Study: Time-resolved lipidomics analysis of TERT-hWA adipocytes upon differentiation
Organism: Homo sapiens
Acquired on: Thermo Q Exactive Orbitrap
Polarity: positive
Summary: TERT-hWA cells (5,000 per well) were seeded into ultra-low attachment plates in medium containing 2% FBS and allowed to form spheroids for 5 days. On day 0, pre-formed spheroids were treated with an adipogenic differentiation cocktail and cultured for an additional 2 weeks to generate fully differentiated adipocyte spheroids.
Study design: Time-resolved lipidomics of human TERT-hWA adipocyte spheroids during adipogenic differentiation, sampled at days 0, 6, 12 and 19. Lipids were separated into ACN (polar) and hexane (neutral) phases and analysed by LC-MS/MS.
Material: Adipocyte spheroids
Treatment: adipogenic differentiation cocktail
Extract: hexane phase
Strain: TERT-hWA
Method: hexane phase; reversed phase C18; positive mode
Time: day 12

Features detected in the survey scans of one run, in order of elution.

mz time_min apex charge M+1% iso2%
652.673 13.34 2.1e5 1 54 -
728.583 13.34 1.3e5 - - -
733.538 13.34 9.0e4 - - -
575.502 13.34 8.5e4 - - -
639.660 13.34 8.2e4 - - -
624.642 13.34 8.1e4 - - -
425.215 13.34 7.2e4 - - -
351.330 13.34 5.4e4 - - -
322.223 13.34 4.7e4 - - -
777.812 13.34 4.2e4 - - -
377.327 13.34 3.9e4 - - -
640.588 13.39 2.9e5 1 43 -
577.519 13.39 1.3e5 - - -
339.289 13.39 1.1e5 - - -
313.162 13.39 4.9e4 - - -
529.463 13.43 4.4e5 1 36 -
818.190 13.43 1.5e5 1 76 60
536.804 13.43 5.9e4 - - -
438.349 13.43 5.4e4 - - -
350.987 13.43 5.0e4 - - -
299.147 13.43 4.5e4 - - -
393.299 13.48 1.8e5 - - -
441.298 13.48 1.6e5 - - -
787.642 13.48 1.5e5 1 50 -
829.631 13.48 1.4e5 1 56 -
782.687 13.48 1.3e5 1 46 -
319.225 13.48 6.0e4 - - -
478.179 13.48 3.9e4 - - -
607.471 13.52 2.2e5 1 43 -
757.595 13.52 7.0e4 - - -
417.378 13.52 4.2e4 - - -
573.851 13.57 8.9e4 - - -
429.319 13.57 4.0e4 - - -
764.677 13.61 9.5e4 1 60 -
863.675 13.61 5.2e4 - - -
349.060 13.61 4.8e4 - - -
744.528 13.65 1.4e5 - - -
726.287 13.65 1.4e5 - - -
749.482 13.65 1.3e5 - - -
261.110 13.65 7.3e4 - - -
786.631 13.65 4.3e4 - - -
409.372 13.70 5.6e4 - - -
271.115 13.70 4.1e4 - - -
271.152 13.74 4.9e4 - - -
310.913 13.74 4.6e4 - - -
730.599 13.79 2.6e5 1 45 -
704.582 13.79 2.3e5 1 58 -
797.628 13.79 1.9e5 1 55 -
738.625 13.79 1.8e5 1 54 -
735.554 13.79 1.6e5 - - -
743.581 13.79 1.3e5 1 58 -
359.254 13.79 4.6e4 - - -
734.629 13.83 1.7e5 1 54 -
736.644 13.83 7.2e4 - - -
754.654 13.83 7.0e4 - - -
680.523 13.83 5.6e4 - - -
377.326 13.83 4.8e4 - - -
787.581 13.88 4.0e5 1 33 -
794.687 13.88 2.7e5 1 51 -
791.530 13.88 2.6e5 - - -
792.672 13.88 2.6e5 1 52 -
814.604 13.88 1.2e5 - - -
828.810 13.88 1.0e5 - - -
855.646 13.88 8.0e4 - - -
446.888 13.88 7.8e4 - - -
326.254 13.88 6.0e4 - - -
332.206 13.88 4.9e4 - - -
538.381 13.92 2.1e5 - - -
393.288 13.92 8.3e4 - - -
876.730 13.92 7.2e4 - - -
290.284 13.92 6.0e4 - - -
286.238 13.92 5.0e4 - - -
549.472 13.97 2.3e5 - - -
717.482 13.97 2.2e5 1 45 -
1049.800 13.97 2.0e5 1 69 -
637.542 13.97 1.6e5 1 50 -
724.609 13.97 1.5e5 - - -
793.614 13.97 1.4e5 - - -
863.487 13.97 1.4e5 - - -
770.647 13.97 1.3e5 - - -
750.560 13.97 1.2e5 - - -
744.499 13.97 9.9e4 - - -
644.495 13.97 9.4e4 - - -
781.676 13.97 7.6e4 - - -
628.500 13.97 7.0e4 - - -
465.377 13.97 6.8e4 - - -
295.227 13.97 6.3e4 - - -
267.158 13.97 5.9e4 - - -
904.759 13.97 5.0e4 - - -
906.826 13.97 4.7e4 - - -
974.812 13.97 4.5e4 - - -
832.703 14.01 3.3e5 1 60 -
355.283 14.01 1.1e5 - - -
826.711 14.01 1.1e5 - - -
831.668 14.01 1.0e5 - - -
937.672 14.01 5.6e4 - - -
251.128 14.01 5.1e4 - - -
260.194 14.01 4.5e4 - - -
806.687 14.05 3.8e5 1 49 -
837.659 14.05 3.0e5 1 43 -
761.571 14.05 1.2e5 - - -
666.565 14.05 1.0e5 - - -
467.374 14.05 5.4e4 - - -
399.308 14.05 5.0e4 - - -
322.222 14.05 5.0e4 - - -
798.573 14.10 3.0e5 1 50 -
811.642 14.10 2.5e5 1 58 -
803.529 14.10 1.6e5 - - -
805.654 14.10 7.1e4 - - -
384.208 14.10 6.2e4 - - -
427.847 14.14 5.6e4 - - -
346.010 14.14 4.4e4 - - -
732.614 14.19 4.3e5 1 40 -
699.554 14.19 2.3e5 1 51 -
737.571 14.19 2.0e5 1 56 -
722.631 14.19 1.3e5 - - -
604.790 14.19 5.5e4 - - -
305.253 14.19 5.3e4 - - -
281.165 14.19 4.9e4 - - -
780.671 14.24 1.5e5 - - -
701.410 14.24 1.3e5 1 48 -
785.627 14.24 1.1e5 1 61 -
332.280 14.24 8.7e4 - - -
878.742 14.24 8.2e4 - - -
753.545 14.24 7.7e4 - - -
760.645 14.24 6.8e4 - - -
746.543 14.28 4.3e5 1 46 -
429.241 14.28 3.9e5 1 27 -
801.523 14.28 3.6e5 1 56 -
751.498 14.28 2.5e5 1 47 -
544.475 14.28 1.2e5 - - -
767.471 14.28 1.0e5 - - -
828.621 14.28 7.5e4 - - -
380.280 14.28 4.6e4 - - -
310.913 14.28 4.5e4 - - -
388.255 14.28 4.3e4 - - -
317.115 14.32 1.3e5 - - -
261.131 14.32 5.9e4 - - -
529.463 14.37 1.1e5 - - -
727.531 14.37 7.8e4 - - -
896.620 14.41 2.4e5 1 59 -
720.615 14.41 1.3e5 - - -
873.544 14.46 2.9e5 1 72 -
823.534 14.46 2.2e5 1 51 -
689.513 14.46 2.2e5 1 42 -
830.637 14.46 1.6e5 - - -
851.562 14.46 1.1e5 - - -
725.570 14.46 8.1e4 - - -
752.641 14.46 5.9e4 - - -
536.804 14.46 5.1e4 - - -
887.755 14.50 5.0e4 - - -
761.551 14.55 2.1e5 1 57 -
642.568 14.55 1.0e5 1 47 -
719.855 14.55 4.8e4 - - -
349.060 14.55 4.2e4 - - -
497.425 14.55 3.9e4 - - -
801.698 14.59 5.6e4 - - -
553.460 14.64 2.3e5 1 42 -
547.473 14.64 2.0e5 - - -
819.709 14.64 1.6e5 1 82 -
352.248 14.64 5.6e4 - - -
470.813 14.64 5.4e4 - - -
825.661 14.64 5.1e4 - - -
350.987 14.64 5.1e4 - - -
269.136 14.64 4.8e4 - - -
863.676 14.68 1.2e5 1 52 -
469.330 14.68 6.9e4 - - -
261.243 14.68 5.5e4 - - -
271.033 14.68 4.2e4 - - -
831.648 14.73 1.9e5 1 51 -
799.644 14.73 1.0e5 1 66 -
858.719 14.73 9.0e4 - - -
795.692 14.73 7.2e4 - - -
376.060 14.73 6.3e4 - - -
310.913 14.73 5.5e4 - - -
290.867 14.73 4.7e4 - - -
295.212 14.73 4.6e4 - - -
269.175 14.73 4.2e4 - - -
563.823 14.73 4.2e4 - - -
272.259 14.78 5.4e4 - - -
300.217 14.78 5.1e4 - - -
270.978 14.78 4.5e4 - - -
855.648 14.82 2.5e5 1 56 -
645.544 14.82 9.4e4 - - -
348.991 14.82 6.5e4 - - -
521.458 14.82 5.4e4 - - -
881.660 14.86 1.3e5 1 61 -
782.687 14.86 1.3e5 - - -
787.642 14.86 1.3e5 - - -
758.630 14.86 1.1e5 - - -
694.719 14.86 1.0e5 - - -
737.573 14.86 1.0e5 - - -
889.691 14.86 9.7e4 1 53 -
829.630 14.86 6.7e4 - - -
402.825 14.86 5.7e4 - - -
768.671 14.86 5.7e4 - - -
538.800 14.86 4.9e4 - - -
332.916 14.86 4.7e4 - - -
861.738 14.91 4.1e5 - - -
277.216 14.91 8.5e4 - - -
